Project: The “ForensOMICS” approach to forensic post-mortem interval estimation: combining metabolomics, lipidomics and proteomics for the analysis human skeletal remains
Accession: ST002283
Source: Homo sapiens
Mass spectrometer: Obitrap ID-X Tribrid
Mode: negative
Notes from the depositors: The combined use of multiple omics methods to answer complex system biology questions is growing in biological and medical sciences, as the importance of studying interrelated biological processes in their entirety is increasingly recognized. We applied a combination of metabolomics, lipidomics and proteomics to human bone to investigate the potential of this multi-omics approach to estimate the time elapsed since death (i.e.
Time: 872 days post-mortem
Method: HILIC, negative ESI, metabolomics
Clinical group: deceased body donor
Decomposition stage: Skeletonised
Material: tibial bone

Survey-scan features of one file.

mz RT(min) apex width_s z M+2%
689.457 5.06 4.2e4 7 - -
622.474 5.07 1.9e5 18 - -
615.473 5.07 1.7e5 6 1 34
1160.001 5.07 1.1e5 4 1 -
739.479 5.07 8.6e4 5 1 -
638.461 5.07 8.1e4 11 - -
637.456 5.07 7.5e4 6 - -
1155.970 5.07 7.0e4 6 1 59
575.572 5.07 4.3e4 5 - -
709.454 5.07 4.2e4 6 - -
583.460 5.07 4.1e4 6 - -
679.422 5.07 4.1e4 6 - -
911.770 5.08 1.0e5 6 1 26
693.489 5.08 5.7e4 6 1 -
567.399 5.08 5.4e4 6 - -
699.448 5.08 5.3e4 6 1 -
777.441 5.08 4.8e4 6 1 -
845.425 5.08 4.3e4 7 - -
550.409 5.09 1.5e5 6 1 -
783.459 5.09 1.2e5 7 1 17
878.633 5.09 6.7e4 5 1 -
1025.855 5.09 5.5e4 6 1 40
874.603 5.09 5.4e4 15 1 -
591.497 5.09 4.3e4 16 1 -
643.453 5.10 2.1e5 17 - -
716.475 5.10 1.2e5 7 1 -
611.442 5.10 7.9e4 17 - -
694.562 5.10 7.1e4 28 1 -
760.516 5.10 6.3e4 17 1 -
908.740 5.10 6.2e4 11 - -
598.283 5.10 5.7e4 5 1 65
664.474 5.10 4.9e4 6 - -
540.380 5.10 4.3e4 6 1 -
625.502 5.12 5.0e4 9 1 -
644.457 5.13 7.9e4 17 - -
540.425 5.14 4.2e4 7 - -
907.737 5.15 8.7e4 17 - -
1021.825 5.15 5.3e4 9 1 -
551.466 5.16 2.2e5 9 - -
890.664 5.16 1.1e5 7 1 -
711.441 5.17 9.8e4 17 1 -
781.568 5.17 4.5e4 8 - -
916.224 5.18 4.2e4 6 1 -
889.661 5.19 1.8e5 8 - -
991.189 5.19 1.5e5 6 1 78
945.198 5.19 9.1e4 5 1 58
871.651 5.20 7.1e4 8 1 -
779.427 5.20 4.2e4 13 - -
505.424 5.21 1.2e5 29 - -
845.636 5.22 8.9e4 8 - -
566.477 5.22 7.9e4 5 1 -
598.409 5.22 5.4e4 7 1 -
623.485 5.22 1.2e5 9 1 -
878.581 5.24 7.4e4 6 1 -
846.639 5.25 5.1e4 7 - -
547.435 5.28 6.3e4 18 1 -
505.331 5.28 4.1e4 5 1 -
459.325 5.29 4.2e4 7 - -
605.513 5.30 1.8e5 37 1 -
787.519 5.30 1.8e5 6 1 15
855.506 5.30 8.7e4 6 1 -
822.553 5.30 8.0e4 26 1 30
1032.716 5.30 5.3e4 7 1 -
708.576 5.31 1.4e5 23 1 -
725.566 5.31 1.2e5 13 1 -
911.770 5.31 9.5e4 9 1 32
546.487 5.31 6.8e4 6 1 -
941.653 5.31 5.5e4 6 1 -
622.409 5.31 4.6e4 5 1 -
851.446 5.32 6.6e4 8 1 -
699.448 5.32 4.8e4 7 1 -
715.472 5.33 2.9e5 7 1 12
1160.001 5.33 7.8e4 6 1 36
698.547 5.33 7.7e4 16 1 -
693.489 5.33 6.4e4 7 1 -
878.633 5.33 5.4e4 7 - -
777.441 5.33 5.1e4 6 1 -
1025.856 5.33 5.1e4 9 1 36
709.455 5.33 5.0e4 7 - -
561.487 5.33 4.9e4 11 - -
919.433 5.33 4.2e4 7 - -
705.443 5.33 4.0e4 9 1 39
615.473 5.34 2.1e5 7 1 45
783.459 5.34 1.4e5 8 1 12
625.502 5.34 1.0e5 6 1 -
739.480 5.34 9.8e4 7 1 21
637.456 5.34 7.7e4 7 - -
764.547 5.34 7.7e4 7 1 -
677.467 5.34 4.4e4 7 - -
642.493 5.35 1.5e5 7 1 -
664.475 5.35 4.7e4 8 1 -
635.523 5.36 1.4e5 7 1 -
365.341 5.37 1.0e5 7 - -
1191.765 5.44 5.7e4 7 1 38
813.534 5.45 1.4e5 7 1 16
1027.228 5.45 4.6e4 7 1 98
506.428 5.45 4.4e4 27 - -
573.450 5.47 1.4e5 20 - -
581.455 5.47 6.4e4 18 - -
881.521 5.47 5.4e4 7 - -
781.568 5.48 4.2e4 7 1 -
582.418 5.49 4.1e4 8 - -
446.375 5.52 1.3e5 7 1 -
581.415 5.52 1.1e5 7 - -
554.396 5.52 1.0e5 7 - -
678.401 5.52 8.3e4 7 1 -
863.712 5.52 7.1e4 6 - -
599.427 5.54 4.4e4 14 1 -
577.445 5.55 1.8e5 12 1 -
871.651 5.55 6.0e4 6 1 -
977.799 5.55 5.3e4 6 1 31
864.715 5.55 4.5e4 7 1 -
667.414 5.55 4.3e4 13 - -
574.454 5.56 5.9e4 20 - -
677.521 5.58 6.7e4 5 1 -
554.442 5.59 5.1e4 11 1 -
481.424 5.63 7.3e4 7 1 -
772.374 5.63 1.2e5 109 - -
731.329 5.63 4.4e4 39 - -
629.512 5.63 4.3e4 6 - -
526.446 5.64 3.1e5 6 1 8
640.423 5.64 1.2e5 6 1 17
599.466 5.64 4.5e4 8 1 -
594.434 5.64 4.4e4 10 - -
593.513 5.64 4.2e4 8 1 -
642.518 5.64 4.2e4 5 1 -
516.417 5.66 1.9e5 5 1 30
543.436 5.66 1.7e5 7 1 -
603.497 5.66 9.3e4 7 1 -
652.550 5.66 4.5e4 7 1 -
520.908 5.67 1.2e5 134 - -
773.376 5.68 7.6e4 108 - -
553.445 5.68 6.5e4 6 - -
507.440 5.71 2.7e5 7 1 -
564.534 5.71 5.9e4 6 1 -
722.591 5.71 4.8e4 6 - -
774.375 5.71 4.1e4 62 1 -
721.547 5.72 2.0e5 6 1 -
725.606 5.72 7.7e4 42 - -
693.430 5.73 1.1e5 8 1 -
593.432 5.73 7.2e4 8 - -
761.417 5.73 4.1e4 8 1 -
800.541 5.74 2.2e5 7 - -
409.309 5.74 1.1e5 6 1 -
890.715 5.74 9.3e4 73 - -
961.767 5.74 6.5e4 6 - -
680.580 5.74 5.5e4 9 1 -
700.526 5.74 4.8e4 6 1 -
590.549 5.75 4.3e4 7 - -
569.451 5.77 1.3e5 13 1 -
542.432 5.77 1.3e5 12 - -
608.531 5.77 4.4e4 7 - -
552.461 5.78 2.3e5 11 1 7
607.528 5.80 1.1e5 7 - -
666.438 5.81 8.4e4 10 - -
693.485 5.81 5.8e4 7 1 -
517.298 5.82 5.8e4 58 - -
596.498 5.83 5.6e4 5 1 -
765.574 5.84 6.0e4 7 1 -
607.471 5.84 4.7e4 11 - -
697.572 5.84 4.5e4 14 - -
742.506 5.85 6.2e4 16 - -
707.600 5.85 5.8e4 6 - -
667.441 5.85 4.1e4 9 - -
820.573 5.86 4.0e4 5 1 -
625.443 5.87 1.6e5 17 1 15
889.723 5.87 1.5e5 7 - -
1003.814 5.87 8.9e4 7 1 35
723.587 5.87 6.2e4 6 - -
856.591 5.87 5.7e4 5 1 -
723.519 5.87 4.1e4 5 1 37
801.535 5.88 1.7e5 6 1 14
534.487 5.88 1.4e5 8 1 7
706.596 5.88 1.2e5 6 - -
696.567 5.88 9.7e4 6 - -
869.521 5.88 8.5e4 6 1 -
574.283 5.88 5.0e4 5 - -
579.460 5.90 7.3e4 7 - -
643.440 5.91 3.0e5 6 1 13
578.478 5.91 1.5e5 12 - -
560.502 5.91 7.2e4 8 1 -
757.417 5.91 5.9e4 6 1 -
535.462 5.91 4.3e4 7 - -
595.467 5.92 8.3e4 11 1 -
712.489 5.92 8.3e4 7 - -
894.544 5.92 6.8e4 6 - -
633.411 5.92 4.2e4 6 1 44
660.431 5.93 6.2e4 6 1 -
593.513 5.93 5.6e4 8 1 -
684.337 5.93 4.4e4 59 - -
692.454 5.94 4.7e4 13 1 -
763.572 5.96 7.3e4 30 1 -
412.121 5.96 6.0e4 61 - -
895.547 5.97 4.6e4 5 - -
603.497 5.98 1.1e5 17 - -
747.563 5.98 5.1e4 7 1 -
577.481 5.98 1.0e5 7 - -
608.531 5.98 6.5e4 7 - -
446.904 5.99 1.3e5 63 - -
514.891 5.99 1.1e5 64 - -
